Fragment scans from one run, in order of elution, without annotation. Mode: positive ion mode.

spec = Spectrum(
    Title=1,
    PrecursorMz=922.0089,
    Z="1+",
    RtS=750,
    mass_to_charge=[123.0362,129.1025,139.0001,181.0601,183.1438,196.0928,215.0896,272.1490,339.9401,341.2146,358.1326,371.2463,417.1444,437.2147,447.8662,453.2308,498.9319,502.1901,549.8052,580.2828,584.0477,601.8632,612.3368,633.2835,663.8186,684.3293,752.3198,779.3392,804.4367,808.8978,819.7344,840.2454,892.4453,894.7726,910.8422,922.0034],
    relInt=[24.30,16.20,14.60,6.77,16.46,5.73,9.66,9.41,15.70,31.64,5.13,14.89,7.48,18.35,19.41,9.89,5.58,5.99,9.35,5.85,8.23,6.93,7.21,16.77,6.27,5.93,6.70,14.33,5.31,10.46,5.32,5.08,7.56,32.57,19.93,100.00]
)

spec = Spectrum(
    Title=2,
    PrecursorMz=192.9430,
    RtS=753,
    mass_to_charge=[107.9668,135.1175,192.9444],
    relInt=[100.00,4.20,34.20]
)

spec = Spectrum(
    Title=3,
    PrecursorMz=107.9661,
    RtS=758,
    mass_to_charge=[107.0715,107.9660,108.0354,108.0535,108.0805],
    relInt=[10.08,100.00,0.81,4.51,15.59]
)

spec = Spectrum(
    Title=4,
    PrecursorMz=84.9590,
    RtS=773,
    mass_to_charge=[55.9558,56.0482,56.9432,57.0344,67.0538,84.9589],
    relInt=[9.43,0.77,0.76,0.59,2.02,100.00]
)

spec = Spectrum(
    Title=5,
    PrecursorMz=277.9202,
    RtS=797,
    mass_to_charge=[101.0597,107.9670,113.0931,115.0745,121.0992,127.0766,143.0312,155.0678,191.0582,192.9440,201.1823,217.0419,237.1021,239.0913,242.1104,243.1206,260.1853,261.1310,277.9202],
    relInt=[2.39,61.67,2.13,9.55,2.76,3.04,2.24,2.22,2.42,51.95,2.56,3.93,2.39,1.99,1.94,5.63,2.92,2.38,100.00]
)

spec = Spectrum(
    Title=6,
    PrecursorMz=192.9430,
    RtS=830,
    mass_to_charge=[107.9665,137.0548,192.9440],
    relInt=[100.00,3.14,31.52]
)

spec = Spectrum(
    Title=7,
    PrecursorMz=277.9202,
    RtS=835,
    mass_to_charge=[70.0740,95.0856,99.0413,101.0569,107.9658,122.0949,123.0847,125.0914,181.1127,192.9433,193.0864,193.9474,204.1264,215.1261,217.1191,237.1030,243.1275,244.1207,249.0598,261.1671,262.1680,263.1651,277.9195],
    relInt=[2.24,2.19,3.74,3.46,56.49,2.07,1.89,2.67,2.22,39.53,2.45,2.20,3.49,3.47,2.76,3.93,3.91,2.16,1.73,1.74,2.03,1.73,100.00]
)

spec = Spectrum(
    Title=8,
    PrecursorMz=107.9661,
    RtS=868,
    mass_to_charge=[66.0165,68.9839,79.0513,83.0826,106.0685,107.9669],
    relInt=[4.91,1.13,0.87,1.13,1.33,100.00]
)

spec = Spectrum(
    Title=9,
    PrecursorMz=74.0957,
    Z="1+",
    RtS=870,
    mass_to_charge=[51.0230,56.0493,57.0320,57.0687,57.9351,58.0282,58.9942,59.0733,61.9832,63.9605,74.0962],
    relInt=[10.10,1.18,6.25,0.94,0.94,4.70,3.21,5.23,1.57,1.03,100.00]
)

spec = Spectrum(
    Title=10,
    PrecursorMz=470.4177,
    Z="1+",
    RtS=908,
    mass_to_charge=[58.0660,59.0482,74.0970,80.0223,81.0684,95.0433,95.0858,97.0647,99.0443,101.0603,107.9654,109.0671,123.0435,138.1294,139.0700,142.9913,146.9971,149.0939,154.0496,169.0832,180.0668,181.0851,193.1173,195.0972,195.1342,211.0835,211.0986,279.1929,281.1380,319.1505,325.1592,341.1579,367.7995,387.2471,441.1487,470.4163],
    relInt=[30.93,21.55,43.43,24.65,21.57,18.73,26.10,44.75,44.85,31.32,24.89,22.41,30.74,18.43,28.17,20.45,19.46,24.44,22.03,23.99,18.62,23.49,26.64,31.84,19.69,26.76,27.12,18.73,19.03,27.44,17.68,19.23,21.19,21.35,21.83,100.00]
)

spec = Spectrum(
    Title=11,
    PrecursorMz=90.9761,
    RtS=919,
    mass_to_charge=[68.8972,69.9938,79.9943,90.9763],
    relInt=[1.17,4.97,1.23,100.00]
)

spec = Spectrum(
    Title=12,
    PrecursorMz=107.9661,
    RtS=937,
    mass_to_charge=[55.0564,69.0674,81.0703,107.9668],
    relInt=[0.98,1.88,3.73,100.00]
)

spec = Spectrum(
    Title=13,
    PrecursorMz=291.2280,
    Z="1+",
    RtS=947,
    mass_to_charge=[60.0499,62.9785,85.0646,89.0602,90.9754,97.0658,101.0570,107.0869,121.0611,125.0217,127.1398,138.0958,139.1109,151.0713,152.1151,164.0814,165.0921,169.0848,177.1455,179.0658,179.1032,181.0845,183.0684,200.1436,205.0757,207.0656,209.0796,216.1825,221.1111,223.1215,224.2021,227.0966,233.1578,249.1093,277.2125,291.2304],
    relInt=[8.20,8.53,9.66,9.15,10.18,9.08,12.77,14.12,9.74,12.10,13.29,7.98,8.39,8.75,7.79,8.01,8.61,14.93,9.44,12.48,8.48,9.95,9.16,7.90,8.78,7.42,9.69,8.44,13.57,8.73,7.07,12.95,8.81,7.25,8.91,100.00]
)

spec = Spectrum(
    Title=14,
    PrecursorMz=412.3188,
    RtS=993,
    mass_to_charge=[57.0686,72.0776,102.1297,149.0977,222.1562,243.9399,282.2703,283.1119,326.9352,339.2484,349.2677,368.2453,371.1605,373.0902,381.2320,381.3263,395.3731,396.2860,396.3897,397.2206,397.2621,397.3325,398.3312,412.3209],
    relInt=[1.44,1.43,1.46,1.19,1.39,1.61,1.22,2.37,2.24,1.20,1.30,1.82,4.20,2.11,1.66,2.03,1.16,1.19,1.44,1.65,1.70,1.65,3.13,100.00]
)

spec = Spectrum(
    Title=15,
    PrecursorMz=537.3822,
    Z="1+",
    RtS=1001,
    mass_to_charge=[58.0634,62.9775,69.0704,74.0971,83.0832,95.0835,97.0622,97.1006,115.0717,121.0518,122.0970,123.0400,137.0573,139.0707,151.1484,163.0692,181.0445,181.0830,181.1176,183.0973,193.0797,197.1263,211.0908,221.0541,221.1134,223.0917,237.1071,251.1254,264.2661,281.0401,281.2953,283.1115,291.2308,293.1713,371.1673,386.1808],
    relInt=[58.00,33.64,31.78,44.55,57.53,34.31,51.12,63.49,34.39,41.38,91.04,96.83,45.32,100.00,32.05,59.20,36.05,50.97,67.00,30.95,52.09,41.04,33.11,41.07,53.32,36.63,92.81,40.77,44.20,34.04,41.69,32.36,43.12,62.83,41.42,34.97]
)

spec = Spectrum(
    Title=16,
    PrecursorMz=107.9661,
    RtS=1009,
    mass_to_charge=[67.0522,68.9979,69.0678,81.0698,81.9336,107.9666],
    relInt=[2.44,2.00,4.90,5.74,3.59,100.00]
)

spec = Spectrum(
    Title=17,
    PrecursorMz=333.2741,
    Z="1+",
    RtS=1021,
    mass_to_charge=[57.0336,59.0485,71.0844,80.9451,81.0672,83.0847,85.0270,86.0743,91.0523,95.0877,97.0648,99.0403,101.0582,102.0619,109.0670,109.1039,113.0597,115.0738,116.0768,123.0791,125.0204,125.0595,138.9061,153.1611,155.1046,161.1341,167.0681,177.1217,193.0832,223.0948,225.0727,225.1037,277.1721,293.1653,295.1921,333.2750],
    relInt=[11.09,14.59,13.78,12.65,12.31,22.22,10.45,17.49,14.99,21.07,27.05,15.67,20.89,12.88,11.02,14.59,27.34,26.86,13.32,11.98,13.26,13.99,11.02,13.75,15.00,12.09,14.61,13.05,15.49,10.58,20.58,13.22,16.75,11.47,16.83,100.00]
)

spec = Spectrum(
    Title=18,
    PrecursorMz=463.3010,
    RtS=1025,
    mass_to_charge=[71.0835,87.0961,102.1269,103.1250,109.0639,118.1259,122.0924,149.0439,167.0508,190.1614,195.1671,285.1216,297.0811,298.0762,317.2793,371.1018,389.3349,396.0883,410.3289,423.3043,433.2347,434.3363,445.4010,448.3008,463.3012],
    relInt=[1.57,1.16,2.05,1.14,1.34,1.24,1.77,2.38,1.87,1.33,1.15,2.25,1.12,1.17,1.03,1.53,1.55,1.54,1.24,1.71,1.67,1.79,1.00,1.07,100.00]
)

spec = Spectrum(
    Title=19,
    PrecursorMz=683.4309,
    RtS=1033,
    mass_to_charge=[122.0953,151.1258,155.1073,239.1559,377.1227,633.5283,642.0249,643.2838,649.5056,649.5682,649.6064,651.0127,655.3475,665.4315,673.2366,683.4308],
    relInt=[8.40,7.06,4.42,7.31,4.95,4.32,8.89,6.21,4.11,5.07,4.76,5.83,4.18,6.95,4.74,100.00]
)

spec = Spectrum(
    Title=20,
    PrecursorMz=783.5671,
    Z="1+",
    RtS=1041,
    mass_to_charge=[86.0962,122.0961,123.0982,146.9809,184.0728,185.0758,600.5034,783.5665],
    relInt=[3.97,100.00,9.08,6.12,85.69,10.03,3.22,6.45]
)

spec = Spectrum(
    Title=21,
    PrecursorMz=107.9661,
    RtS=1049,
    mass_to_charge=[64.9762,66.0189,68.9810,69.0700,73.0101,77.0352,81.0678,83.0882,95.9377,97.9873,107.9661],
    relInt=[0.53,7.21,4.32,6.92,5.62,5.29,4.20,1.27,0.59,1.09,100.00]
)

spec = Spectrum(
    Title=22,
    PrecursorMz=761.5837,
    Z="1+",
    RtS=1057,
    mass_to_charge=[102.1271,122.0947,184.0725,185.0753,186.0782,623.5011,761.5784],
    relInt=[23.36,3.67,100.00,10.86,3.62,3.49,3.92]
)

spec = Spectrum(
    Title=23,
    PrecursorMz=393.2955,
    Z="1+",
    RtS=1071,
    mass_to_charge=[57.0691,67.0530,69.0689,71.0847,89.0576,95.0832,97.0642,97.1013,99.0818,107.9666,108.0931,109.0638,109.1003,111.0813,113.0567,123.0396,123.1145,124.0740,127.1076,132.1043,133.0880,135.0818,137.1299,138.0638,139.0304,151.0273,163.1435,169.0835,192.0845,195.1229,220.1092,223.0917,307.1527,335.1430,375.2488,393.2953],
    relInt=[9.78,18.31,12.45,15.26,9.36,19.65,15.03,16.75,7.75,7.92,7.15,10.08,23.14,10.05,8.94,8.99,10.50,7.06,9.31,7.93,9.68,10.67,10.17,8.99,8.59,8.48,7.54,7.95,7.51,14.62,11.57,7.77,10.00,6.94,8.25,100.00]
)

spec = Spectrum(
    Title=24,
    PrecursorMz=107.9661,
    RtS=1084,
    mass_to_charge=[66.0199,67.0232,67.0574,67.9211,68.9289,79.0119,79.0521,80.0480,81.0710,81.9334,93.0726,106.0658,107.9667],
    relInt=[6.30,2.06,1.06,2.26,1.94,1.56,3.47,3.08,1.57,2.29,3.32,3.41,100.00]
)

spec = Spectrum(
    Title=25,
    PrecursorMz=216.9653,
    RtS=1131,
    mass_to_charge=[61.0399,72.0424,80.9430,96.9595,97.0650,113.9609,114.9712,126.9716,127.9760,128.9852,129.9042,129.9850,136.9268,137.0974,144.9823,145.9816,155.1082,171.0598,172.8826,173.0106,177.9590,177.9736,177.9935,184.8883,184.9687,186.9261,188.8640,191.9066,199.0095,199.1653,202.0009,203.0954,216.9669],
    relInt=[8.57,3.66,5.40,17.82,5.43,49.41,3.68,40.92,3.68,41.92,3.86,7.54,12.62,4.69,76.95,12.40,8.18,10.42,4.83,9.11,19.45,8.24,4.75,4.73,4.14,4.33,4.24,5.94,8.92,6.23,4.54,3.64,100.00]
)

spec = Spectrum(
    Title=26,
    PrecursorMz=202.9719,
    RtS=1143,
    mass_to_charge=[74.9294,77.0349,86.0969,96.9567,113.0379,115.9536,126.9674,130.0041,131.0013,142.9724,143.8573,144.8717,145.9984,158.9189,160.9491,160.9844,161.9455,161.9788,162.9464,163.9464,163.9627,164.9453,170.9909,171.9197,172.8644,172.9787,174.0454,185.0032,186.0729,186.1239,186.9192,186.9998,188.0590,189.0709,189.1062,202.9729],
    relInt=[8.61,5.95,2.40,13.94,6.21,8.46,4.05,4.39,4.37,8.92,3.57,3.31,3.76,4.81,5.32,6.24,58.64,5.53,43.77,8.83,5.88,17.14,2.49,3.51,4.85,2.39,2.47,11.82,4.10,7.82,7.85,2.93,3.01,5.51,11.44,100.00]
)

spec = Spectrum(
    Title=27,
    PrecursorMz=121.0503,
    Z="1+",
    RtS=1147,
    mass_to_charge=[56.9926,72.9866,79.0534,93.0664,102.9956,121.0513],
    relInt=[2.59,4.15,1.52,2.98,4.58,100.00]
)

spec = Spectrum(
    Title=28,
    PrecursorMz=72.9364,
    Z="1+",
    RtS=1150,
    mass_to_charge=[50.9907,53.0184,53.5165,54.0154,54.9360,55.0183,55.0551,55.5303,55.9344,55.9452,56.0181,56.0493,56.9397,58.0277,58.0646,58.9095,59.0733,59.6870,59.9289,60.5127,61.3417,72.9352],
    relInt=[59.03,37.23,22.35,29.42,22.89,35.64,22.83,5.39,34.52,100.00,21.08,12.03,19.32,23.61,52.44,4.18,47.63,4.80,15.01,24.80,8.91,43.90]
)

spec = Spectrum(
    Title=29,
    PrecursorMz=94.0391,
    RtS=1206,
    mass_to_charge=[53.0197,67.0300,68.9828,69.0702,78.9935,79.9976,94.0399],
    relInt=[5.41,1.82,6.22,4.66,0.98,2.29,100.00]
)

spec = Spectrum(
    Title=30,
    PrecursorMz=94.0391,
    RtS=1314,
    mass_to_charge=[52.0158,65.9664,67.0290,68.9833,78.9867,78.9979,94.0404],
    relInt=[1.77,1.86,2.33,7.45,1.63,5.32,100.00]
)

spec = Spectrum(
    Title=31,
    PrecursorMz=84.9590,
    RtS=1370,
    mass_to_charge=[55.9564,56.0495,56.9408,59.9369,65.0015,66.9956,67.9970,68.0071,70.9928,84.9597],
    relInt=[9.73,2.61,1.30,0.89,0.69,2.08,0.79,0.81,1.33,100.00]
)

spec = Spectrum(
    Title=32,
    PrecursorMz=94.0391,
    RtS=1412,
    mass_to_charge=[68.9820,94.0398],
    relInt=[11.74,100.00]
)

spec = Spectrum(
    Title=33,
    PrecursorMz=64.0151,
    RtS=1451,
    mass_to_charge=[53.0170,56.9637,64.0158],
    relInt=[16.86,2.35,100.00]
)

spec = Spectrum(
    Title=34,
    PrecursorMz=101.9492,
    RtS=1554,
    mass_to_charge=[60.9831,61.0076,63.9688,64.0134,71.9513,74.9263,75.0024,75.9730,84.9782,101.9497],
    relInt=[3.52,7.39,1.06,6.18,0.95,1.14,3.26,3.47,1.02,100.00]
)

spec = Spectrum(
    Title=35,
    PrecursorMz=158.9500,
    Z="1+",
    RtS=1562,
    mass_to_charge=[55.9335,56.9621,60.0790,63.9688,64.9752,71.9286,72.9368,72.9874,74.9261,78.9963,82.0153,84.9598,86.0172,90.9924,96.9390,96.9597,97.9689,98.9604,100.0753,100.9415,101.9495,102.9509,104.9927,112.9553,113.9654,115.9540,117.9282,117.9799,118.0842,118.9813,119.0106,124.9629,127.8811,128.8933,128.9524,140.9500],
    relInt=[20.37,6.85,7.20,5.94,9.48,14.92,20.34,13.81,8.27,6.60,5.33,7.46,5.84,7.22,4.92,25.66,6.42,10.19,4.84,9.89,100.00,4.58,10.36,46.44,7.31,15.33,4.88,8.37,4.36,7.45,5.05,4.23,5.99,9.91,5.96,4.41]
)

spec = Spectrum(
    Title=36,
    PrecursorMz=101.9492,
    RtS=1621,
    mass_to_charge=[55.9558,58.0656,60.9857,61.0262,64.0155,75.9338,75.9735,82.0183,84.9765,101.9490],
    relInt=[0.85,1.60,3.06,1.93,1.68,2.04,4.75,1.64,3.70,100.00]
)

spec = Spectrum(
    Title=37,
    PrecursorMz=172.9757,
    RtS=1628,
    mass_to_charge=[84.9614,85.9427,86.9567,96.9639,101.9426,102.0198,103.9529,113.9634,125.9865,126.9712,127.9825,128.9803,129.9570,131.9493,132.0012,132.9012,133.9253,133.9647,134.9411,138.9610,141.9746,142.9664,152.9836,155.9733,156.9634,158.0023,158.9624,172.9755],
    relInt=[6.12,3.10,1.88,3.02,2.58,1.34,3.31,3.42,8.01,17.47,3.93,4.72,2.18,6.30,10.14,3.45,3.77,10.45,5.73,1.25,1.78,25.17,1.62,3.37,1.14,24.19,2.15,100.00]
)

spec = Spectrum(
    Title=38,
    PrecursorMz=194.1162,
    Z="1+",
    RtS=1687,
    mass_to_charge=[58.0650,59.0479,74.0975,74.9289,92.9655,101.9497,108.0477,109.9586,110.9560,113.9401,123.1117,126.9554,135.0439,136.0458,136.9224,138.9641,149.0041,154.9467,194.1172],
    relInt=[39.38,4.51,4.44,7.31,3.10,5.44,10.30,3.52,4.62,5.80,3.10,4.86,100.00,15.25,7.47,4.26,3.05,5.16,67.77]
)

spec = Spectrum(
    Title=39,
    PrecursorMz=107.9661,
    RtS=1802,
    mass_to_charge=[51.9858,69.9862,80.9414,81.0551,81.0704,81.0861,81.9373,88.9648,93.0017,107.9668],
    relInt=[2.68,3.19,6.26,1.51,1.28,1.34,5.40,2.14,1.44,100.00]
)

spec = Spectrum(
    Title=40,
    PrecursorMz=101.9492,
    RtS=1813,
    mass_to_charge=[60.9863,61.0075,64.0152,69.0329,71.9509,74.0582,75.9257,75.9750,77.0407,84.9769,101.9500],
    relInt=[3.55,5.15,4.87,0.62,0.94,1.05,1.28,5.62,1.61,1.46,100.00]
)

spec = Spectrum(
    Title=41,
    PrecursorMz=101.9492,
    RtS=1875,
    mass_to_charge=[60.9827,61.0077,64.0151,70.0129,71.9536,74.9384,75.9734,77.0387,84.9591,101.9499],
    relInt=[1.82,2.50,4.59,1.54,3.59,0.64,9.00,2.31,0.90,100.00]
)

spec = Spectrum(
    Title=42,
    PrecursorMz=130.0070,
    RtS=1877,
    mass_to_charge=[56.9428,60.9883,61.0399,72.9364,78.9936,81.9374,84.9589,86.0193,86.9537,88.9503,88.9824,97.9644,99.9252,101.9341,101.9501,101.9849,102.9464,103.9548,103.9706,104.0097,111.0481,112.0976,112.9592,113.9619,115.0160,130.0074],
    relInt=[0.77,1.68,4.13,2.25,3.73,3.33,15.58,7.12,1.69,0.68,3.77,1.77,4.97,4.73,8.41,2.08,1.53,6.84,3.35,2.19,1.92,2.37,2.12,1.66,1.15,100.00]
)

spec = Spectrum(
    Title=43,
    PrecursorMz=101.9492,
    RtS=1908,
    mass_to_charge=[55.9557,60.9868,61.0078,62.9831,64.0161,71.9523,72.9865,75.0044,75.9347,75.9739,101.9496],
    relInt=[1.75,7.42,2.36,1.44,4.75,1.93,0.79,2.20,1.35,10.48,100.00]
)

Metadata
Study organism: Homo sapiens
MS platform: 6545 Q-TOF LC/MS
Study: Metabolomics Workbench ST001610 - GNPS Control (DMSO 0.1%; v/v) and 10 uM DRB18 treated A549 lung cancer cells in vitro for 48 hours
